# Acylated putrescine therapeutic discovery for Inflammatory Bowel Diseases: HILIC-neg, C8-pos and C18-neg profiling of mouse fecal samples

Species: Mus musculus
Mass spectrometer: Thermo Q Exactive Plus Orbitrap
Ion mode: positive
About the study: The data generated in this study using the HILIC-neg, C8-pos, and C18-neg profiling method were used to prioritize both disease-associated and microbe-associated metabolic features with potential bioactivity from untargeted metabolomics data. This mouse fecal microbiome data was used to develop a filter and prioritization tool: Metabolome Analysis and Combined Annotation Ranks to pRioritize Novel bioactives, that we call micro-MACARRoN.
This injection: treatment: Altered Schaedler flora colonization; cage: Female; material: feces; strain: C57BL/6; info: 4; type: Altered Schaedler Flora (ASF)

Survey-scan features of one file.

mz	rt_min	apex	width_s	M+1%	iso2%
585.687	7.96	5.5e5	9	42	-
852.619	7.96	2.2e5	5	89	-
745.219	7.96	6.9e5	10	-	-
775.238	7.96	5.3e5	8	-	-
575.182	7.96	2.3e5	8	-	-
719.570	7.97	4.6e5	4	47	-
643.973	7.97	3.1e5	7	-	-
876.560	7.97	2.9e5	4	58	-
689.559	7.97	3.8e5	4	46	-
599.504	7.97	2.7e5	5	-	-
411.362	7.98	6.0e5	4	29	-
658.537	7.98	5.1e5	3	-	-
633.468	7.98	4.1e5	7	-	-
837.943	7.98	2.6e5	8	124	-
746.498	7.98	1.8e5	7	-	-
663.492	7.98	8.5e5	3	39	-
745.888	7.98	6.7e5	9	-	-
560.504	7.98	4.4e5	4	42	-
475.379	7.98	2.4e5	4	34	-
644.725	7.98	2.2e5	6	-	-
1014.253	7.99	3.5e5	8	34	-
746.222	7.99	3.2e5	8	-	-
636.497	7.99	2.5e5	3	49	-
659.541	7.99	2.0e5	4	-	-
745.553	8.00	9.0e5	9	-	-
563.423	8.00	4.0e5	7	-	-
582.486	8.00	3.9e5	4	37	-
823.937	8.00	2.7e5	8	75	-
838.612	8.00	2.5e5	7	-	-
683.183	8.00	2.3e5	9	-	-
731.545	8.00	4.9e5	8	16	-
633.217	8.00	4.9e5	8	49	-
564.175	8.00	1.8e5	9	-	-
1013.752	8.01	2.9e5	10	-	-
691.754	8.01	1.8e5	9	-	-
622.211	8.01	5.1e5	9	-	-
730.542	8.02	1.0e6	9	-	-
632.966	8.02	3.8e5	8	-	-
742.538	8.02	2.8e5	5	49	-
823.268	8.02	2.8e5	7	143	-
